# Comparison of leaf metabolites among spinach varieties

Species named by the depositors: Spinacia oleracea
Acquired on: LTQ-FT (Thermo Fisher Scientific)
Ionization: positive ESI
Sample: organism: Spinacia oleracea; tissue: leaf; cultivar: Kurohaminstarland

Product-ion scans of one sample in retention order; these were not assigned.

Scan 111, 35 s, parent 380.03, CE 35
311.90 | 999

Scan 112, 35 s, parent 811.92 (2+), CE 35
1360.71 | 23
1223.57 | 67
1222.64 | 24
1221.63 | 25
1166.53 | 163
1165.53 | 124
1164.56 | 73
1068.56 | 21
1067.51 | 75
1066.37 | 54
1065.37 | 29
995.49 | 40
794.60 | 72
793.62 | 32
788.98 | 240
780.00 | 22
738.44 | 38
737.46 | 999
736.69 | 396
728.50 | 62
727.67 | 24
723.99 | 40
723.22 | 118
722.30 | 43
681.48 | 123
680.56 | 639
667.07 | 76
666.20 | 92

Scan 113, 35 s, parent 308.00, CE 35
280.02 | 999
265.96 | 475
245.12 | 106
244.06 | 859
237.98 | 23
223.06 | 21
209.22 | 79
208.16 | 85
202.02 | 271
180.05 | 32
175.04 | 83

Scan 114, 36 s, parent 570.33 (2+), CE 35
561.92 | 50
561.29 | 84
548.43 | 27
541.47 | 999
540.00 | 23
539.35 | 46
506.02 | 79
491.98 | 48
483.05 | 49
449.07 | 28
440.41 | 24
408.38 | 26

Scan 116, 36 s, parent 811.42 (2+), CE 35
1223.56 | 28
1222.65 | 58
1221.92 | 25
1166.63 | 35
1165.55 | 166
1164.60 | 68
1067.48 | 25
1066.41 | 56
1065.43 | 31
995.34 | 35
794.44 | 37
793.55 | 63
788.57 | 201
737.87 | 62
736.89 | 999
728.10 | 50
722.85 | 87
681.42 | 40
680.47 | 426
679.78 | 112
666.90 | 46
666.17 | 111

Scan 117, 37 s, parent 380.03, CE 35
311.93 | 999

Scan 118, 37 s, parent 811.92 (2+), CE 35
1223.54 | 73
1222.54 | 44
1221.47 | 23
1167.65 | 41
1166.51 | 174
1165.55 | 127
1164.50 | 62
1067.50 | 60
1066.45 | 49
1065.44 | 32
996.46 | 26
995.46 | 24
994.42 | 24
802.31 | 22
794.09 | 114
789.37 | 64
788.75 | 179
780.29 | 21
737.47 | 999
736.76 | 481
728.65 | 61
728.04 | 33
723.57 | 98
722.87 | 83
680.91 | 517
680.18 | 232
666.93 | 121
666.22 | 87

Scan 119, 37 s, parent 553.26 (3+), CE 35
746.86 | 306
739.18 | 155
733.71 | 472
702.39 | 168
701.43 | 288
690.55 | 978
680.44 | 277
677.63 | 258
676.64 | 665
632.85 | 155
631.87 | 999
624.18 | 212
622.90 | 156
621.90 | 441
575.93 | 204
575.18 | 304
542.70 | 200
541.93 | 190
536.06 | 256
532.35 | 195
504.04 | 175
489.85 | 194
473.58 | 164
466.10 | 404
457.12 | 394
451.46 | 216
425.84 | 363
396.31 | 193

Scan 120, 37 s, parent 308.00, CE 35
279.98 | 991
266.01 | 482
245.14 | 135
244.06 | 999
238.05 | 28
209.20 | 111
208.10 | 77
202.05 | 294
180.17 | 50
175.04 | 76

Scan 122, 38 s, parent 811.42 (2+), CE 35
1223.58 | 24
1222.55 | 80
1221.60 | 38
1166.57 | 54
1165.59 | 165
1164.72 | 145
1066.51 | 90
1065.41 | 55
995.43 | 37
994.41 | 45
802.01 | 24
793.49 | 115
788.96 | 77
788.25 | 189
737.45 | 299
736.73 | 999
727.98 | 63
723.54 | 56
722.77 | 97
680.94 | 217
680.17 | 586
666.32 | 170
538.22 | 22
439.27 | 22
308.24 | 33

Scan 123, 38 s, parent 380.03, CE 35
312.01 | 999
311.22 | 244
310.05 | 42

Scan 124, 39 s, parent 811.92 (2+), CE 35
1223.55 | 56
1222.55 | 39
1221.81 | 23
1167.59 | 36
1166.56 | 121
1165.53 | 103
1164.56 | 45
1067.51 | 58
1066.44 | 42
1065.56 | 32
996.54 | 25
995.46 | 23
802.55 | 27
794.44 | 62
793.73 | 63
789.49 | 58
788.83 | 173
737.94 | 191
737.12 | 999
728.58 | 51
727.58 | 20
723.46 | 107
722.60 | 53
680.90 | 351
680.18 | 218
666.76 | 141
665.92 | 37

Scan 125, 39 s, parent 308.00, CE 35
279.98 | 999
265.99 | 459
245.10 | 102
244.05 | 925
209.13 | 82
208.11 | 88
202.12 | 265
180.10 | 20
175.16 | 67

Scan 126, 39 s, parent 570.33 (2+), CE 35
561.92 | 47
561.27 | 100
548.54 | 41
541.50 | 999
540.00 | 28
539.37 | 53
505.99 | 74
491.79 | 46
482.96 | 62
449.07 | 29
440.20 | 21
408.35 | 25

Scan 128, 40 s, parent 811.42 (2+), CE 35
1359.68 | 21
1223.58 | 39
1222.59 | 75
1221.82 | 43
1166.52 | 56
1165.52 | 202
1164.53 | 103
1067.41 | 27
1066.37 | 51
1065.51 | 40
995.42 | 37
994.41 | 32
793.97 | 66
793.22 | 84
788.50 | 252
737.92 | 43
737.05 | 999
736.44 | 320
728.08 | 81
723.43 | 47
722.77 | 141
680.98 | 145
680.25 | 506
666.83 | 38
666.22 | 167
657.70 | 26
456.23 | 26
439.05 | 24

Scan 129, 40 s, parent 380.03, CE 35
311.94 | 999

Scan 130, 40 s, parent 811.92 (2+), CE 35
1223.65 | 61
1222.77 | 59
1167.46 | 30
1166.55 | 143
1165.52 | 138
1164.45 | 72
1068.49 | 32
1067.52 | 66
1066.37 | 58
1065.40 | 35
995.57 | 31
794.90 | 26
794.05 | 162
789.67 | 36
788.88 | 230
738.44 | 25
737.41 | 999
736.71 | 328
728.95 | 32
728.29 | 30
723.41 | 156
722.65 | 52
680.98 | 390
680.27 | 287
667.61 | 25
666.86 | 134
666.22 | 61
308.11 | 25

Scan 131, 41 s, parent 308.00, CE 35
280.03 | 999
266.01 | 552
245.04 | 115
244.07 | 866
238.01 | 26
223.13 | 22
216.19 | 26
209.21 | 71
208.20 | 64
202.08 | 253
175.12 | 73

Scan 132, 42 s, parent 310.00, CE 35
282.02 | 999
267.91 | 466
247.13 | 76
246.03 | 582
245.21 | 66
244.11 | 307
240.06 | 36
225.08 | 28
211.18 | 27
210.02 | 25
209.07 | 57
208.13 | 51
204.03 | 201
201.99 | 88
180.09 | 22
177.15 | 53
175.11 | 31

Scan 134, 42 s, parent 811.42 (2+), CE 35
1223.48 | 22
1222.57 | 79
1221.65 | 31
1166.45 | 45
1165.50 | 178
1164.46 | 85
1066.51 | 77
1065.72 | 34
995.50 | 36
994.56 | 28
793.77 | 65
793.09 | 38
789.01 | 91
788.30 | 160
780.24 | 20
737.45 | 280
736.78 | 999
728.45 | 63
727.75 | 54
723.39 | 64
722.71 | 123
681.45 | 22
680.46 | 507
679.82 | 110
666.35 | 191
456.32 | 22
308.13 | 30

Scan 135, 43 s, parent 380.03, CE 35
311.93 | 999

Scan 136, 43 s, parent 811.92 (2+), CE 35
1223.60 | 70
1222.57 | 46
1167.63 | 23
1166.50 | 118
1165.43 | 104
1164.44 | 57
1067.74 | 31
1066.77 | 47
1065.67 | 22
996.59 | 21
995.55 | 22
794.40 | 92
793.70 | 41
788.97 | 245
780.11 | 23
738.54 | 39
737.39 | 999
736.62 | 256
729.00 | 26
728.32 | 52
723.53 | 98
722.82 | 70
681.90 | 25
680.87 | 370
680.07 | 221
666.80 | 93
665.85 | 39

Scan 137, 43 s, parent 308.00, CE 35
279.97 | 999
265.94 | 474
245.12 | 129
244.06 | 900
238.00 | 30
223.07 | 31
215.94 | 24
209.14 | 94
208.16 | 76
201.97 | 271
180.15 | 33
175.01 | 103

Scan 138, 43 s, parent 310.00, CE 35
282.00 | 999
267.91 | 453
247.05 | 84
246.02 | 576
245.00 | 42
244.12 | 271
218.13 | 26
211.13 | 31
210.23 | 27
209.14 | 59
208.13 | 43
204.09 | 166
202.09 | 81
177.04 | 37
174.97 | 27

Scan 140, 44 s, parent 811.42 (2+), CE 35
1223.53 | 35
1222.54 | 75
1221.50 | 34
1166.63 | 59
1165.55 | 164
1164.65 | 86
1066.45 | 78
1065.46 | 35
995.42 | 46
994.61 | 33
793.56 | 108
789.15 | 29
788.39 | 252
737.47 | 324
736.73 | 999
728.14 | 97
723.48 | 59
722.76 | 164
681.42 | 20
680.53 | 468
679.91 | 208
666.50 | 149
665.90 | 80
308.25 | 22

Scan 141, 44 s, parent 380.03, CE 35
311.96 | 999
311.24 | 143

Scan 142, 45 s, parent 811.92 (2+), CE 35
1223.58 | 65
1222.47 | 47
1221.49 | 23
1167.64 | 32
1166.57 | 191
1165.54 | 137
1164.59 | 68
1067.50 | 57
1066.44 | 80
1065.33 | 24
996.45 | 36
995.48 | 38
994.43 | 27
802.59 | 24
794.53 | 84
793.72 | 58
788.92 | 262
737.44 | 999
736.67 | 420
728.97 | 28
728.22 | 43
723.43 | 165
722.47 | 43
681.38 | 77
680.58 | 721
667.48 | 20
666.72 | 133
308.20 | 30

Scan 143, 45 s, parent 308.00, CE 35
280.08 | 999
265.96 | 442
245.03 | 95
244.05 | 810
238.06 | 23
216.16 | 21
209.24 | 74
208.12 | 76
202.07 | 257
180.15 | 24
175.10 | 83

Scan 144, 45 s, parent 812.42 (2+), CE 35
1224.63 | 43
1223.57 | 46
1222.52 | 37
1168.60 | 20
1167.59 | 119
1166.57 | 111
1165.53 | 84
1164.59 | 27
1068.52 | 48
1067.43 | 34
1066.56 | 35
1065.74 | 21
996.47 | 25
995.61 | 26
794.51 | 114
789.45 | 213
738.99 | 33
737.85 | 999
736.82 | 291
728.63 | 43
724.76 | 22
723.82 | 115
723.01 | 59
681.24 | 499
680.23 | 157
667.13 | 133
666.16 | 73

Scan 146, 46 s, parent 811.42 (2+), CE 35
1222.51 | 82
1221.55 | 40
1166.62 | 54
1165.55 | 197
1164.53 | 114
1066.41 | 68
1065.50 | 57
995.39 | 35
994.34 | 24
801.88 | 35
794.45 | 21
793.50 | 127
788.49 | 217
737.44 | 268
736.73 | 999
736.08 | 31
728.39 | 35
727.72 | 47
723.38 | 34
722.75 | 127
680.95 | 127
680.18 | 528
666.61 | 77
665.93 | 64
308.22 | 22

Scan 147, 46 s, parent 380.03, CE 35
312.02 | 999

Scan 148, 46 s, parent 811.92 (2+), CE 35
1223.55 | 66
1222.66 | 49
1221.84 | 22
1167.58 | 22
1166.55 | 156
1165.55 | 118
1164.50 | 51
1067.54 | 53
1066.47 | 45
1065.45 | 32
996.50 | 31
995.45 | 35
802.28 | 26
794.99 | 33
794.08 | 138
788.91 | 301
737.48 | 999
736.77 | 460
728.40 | 69
724.06 | 30
723.37 | 109
722.73 | 36
681.41 | 79
680.69 | 547
679.88 | 129
667.05 | 97
666.27 | 112
308.17 | 29

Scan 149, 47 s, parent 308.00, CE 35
280.09 | 999
265.98 | 530
245.12 | 130
244.01 | 862
238.08 | 37
223.06 | 23
209.17 | 101
208.10 | 68
202.07 | 275
180.01 | 29
175.08 | 103

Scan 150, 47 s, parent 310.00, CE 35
282.03 | 999
267.91 | 545
247.12 | 79
246.04 | 605
245.02 | 58
244.09 | 278
239.95 | 27
211.21 | 27
210.20 | 27
209.15 | 62
208.15 | 48
204.03 | 185
202.12 | 112
180.11 | 23
177.10 | 59
175.12 | 32

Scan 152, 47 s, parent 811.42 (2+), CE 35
1359.67 | 26
1223.51 | 21
1222.50 | 111
1221.83 | 53
1166.57 | 66
1165.52 | 222
1164.42 | 89
1137.33 | 21
1066.42 | 80
1065.25 | 35
995.44 | 24
802.21 | 38
793.70 | 113
789.57 | 35
788.55 | 205
737.54 | 319
736.79 | 999
728.38 | 49
727.69 | 33
722.95 | 226
681.39 | 29
680.39 | 638
671.57 | 24
666.98 | 73
666.05 | 118
439.48 | 32
407.32 | 21
308.15 | 35

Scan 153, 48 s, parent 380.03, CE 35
311.93 | 999

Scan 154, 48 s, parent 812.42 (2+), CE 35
1224.56 | 53
1223.51 | 43
1222.60 | 32
1167.56 | 103
1166.61 | 112
1165.57 | 73
1164.69 | 33
1068.39 | 34
1067.44 | 46
1066.51 | 39
803.05 | 47
794.57 | 100
789.41 | 226
737.80 | 999
736.78 | 242
729.41 | 30
728.63 | 47
723.88 | 89
723.14 | 80
681.99 | 92
681.15 | 435
680.23 | 144
667.51 | 103
666.64 | 105
308.20 | 23

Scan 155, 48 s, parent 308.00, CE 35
280.00 | 999
266.02 | 469
245.16 | 114
244.05 | 797
238.06 | 26
209.21 | 78
208.13 | 68
202.00 | 248
180.11 | 29
175.08 | 79

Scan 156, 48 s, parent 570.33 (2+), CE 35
561.51 | 131
548.48 | 26
541.50 | 999
539.53 | 54
505.93 | 70
491.92 | 34
482.88 | 39

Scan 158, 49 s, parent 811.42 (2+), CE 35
1223.48 | 20
1222.54 | 82
1221.53 | 27
1166.56 | 42
1165.50 | 161
1164.54 | 88
1067.48 | 22
1066.49 | 72
1065.50 | 43
995.42 | 34
793.73 | 80
789.00 | 98
788.28 | 133
736.99 | 999
736.30 | 173
728.00 | 76
723.49 | 21
722.77 | 120
681.47 | 23
680.87 | 118
680.22 | 496
666.89 | 52
666.20 | 130
538.22 | 21
308.19 | 26

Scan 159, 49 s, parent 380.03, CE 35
311.96 | 999
311.27 | 96

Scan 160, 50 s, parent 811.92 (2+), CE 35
1223.57 | 83
1222.57 | 46
1221.50 | 24
1167.57 | 25
1166.53 | 182
1165.56 | 91
1164.52 | 65
1067.49 | 70
1066.42 | 51
1065.41 | 35
996.50 | 26
995.53 | 23
994.39 | 21
802.38 | 20
794.11 | 160
789.95 | 23
788.95 | 285
737.53 | 999
736.78 | 501
728.59 | 52
723.43 | 181
722.52 | 36
681.03 | 438
680.29 | 325
666.80 | 124
666.13 | 62
308.28 | 24

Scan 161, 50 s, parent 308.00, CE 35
279.98 | 999
266.01 | 525
245.16 | 130
244.10 | 899
237.97 | 39
223.02 | 22
216.17 | 22
209.16 | 94
208.08 | 75
202.01 | 297
180.16 | 27
175.02 | 90

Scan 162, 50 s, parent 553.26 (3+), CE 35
747.46 | 137
733.01 | 192
725.08 | 171
701.74 | 296
691.44 | 165
690.50 | 999
681.56 | 125
676.38 | 337
632.68 | 399
631.82 | 335
622.52 | 314
621.69 | 212
613.32 | 200
575.40 | 345
542.29 | 191
541.61 | 268
538.96 | 119
533.71 | 357
529.77 | 174
527.85 | 158
520.08 | 150
498.33 | 213
489.21 | 159
481.19 | 186
468.17 | 174
456.96 | 298
425.85 | 215
421.15 | 182

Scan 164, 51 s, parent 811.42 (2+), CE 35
1222.57 | 57
1221.57 | 61
1166.48 | 30
1165.52 | 117
1164.47 | 149
1066.39 | 53
1065.38 | 54
995.42 | 23
994.44 | 41
801.65 | 40
793.97 | 40
793.17 | 67
788.55 | 125
787.83 | 75
737.41 | 153
736.60 | 999
727.67 | 47
723.06 | 90
722.33 | 65
680.96 | 85
680.09 | 517
666.89 | 21
666.10 | 139

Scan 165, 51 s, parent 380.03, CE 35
311.91 | 999

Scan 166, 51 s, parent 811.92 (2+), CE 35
1223.57 | 67
1222.62 | 54
1167.60 | 29
1166.57 | 137
1165.53 | 115
1164.46 | 47
1067.44 | 58
1066.52 | 53
1065.47 | 32
995.48 | 29
802.44 | 39
794.52 | 78
793.75 | 73
789.04 | 208
788.44 | 51
737.43 | 999
736.68 | 349
728.53 | 48
723.48 | 126
722.77 | 69
681.00 | 399
680.23 | 317
666.93 | 131
666.10 | 69
308.22 | 20

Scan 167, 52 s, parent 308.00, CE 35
280.03 | 999
265.99 | 476
245.12 | 94
244.07 | 853
238.03 | 28
215.99 | 22
209.25 | 93
208.12 | 96
202.13 | 289
180.18 | 33
175.07 | 103

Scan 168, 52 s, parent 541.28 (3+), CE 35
736.91 | 830
736.29 | 999
680.32 | 80
679.63 | 30
626.34 | 36
582.61 | 30
529.40 | 33
525.92 | 79
525.25 | 71
509.70 | 150
497.84 | 100
491.41 | 244
482.29 | 25
474.88 | 30
456.14 | 22

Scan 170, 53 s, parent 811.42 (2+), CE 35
1222.60 | 48
1221.55 | 66
1166.51 | 28
1165.49 | 107
1164.47 | 159
1066.47 | 49
1065.45 | 72
995.44 | 23
994.43 | 36
801.60 | 33
794.00 | 35
793.20 | 96
788.91 | 37
788.12 | 197
737.43 | 153
736.58 | 999
728.31 | 28
727.64 | 46
723.41 | 28
722.63 | 124
680.48 | 315
679.81 | 268
666.94 | 27
666.06 | 125
308.12 | 26

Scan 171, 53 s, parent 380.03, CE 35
311.91 | 999
311.20 | 145
309.98 | 23
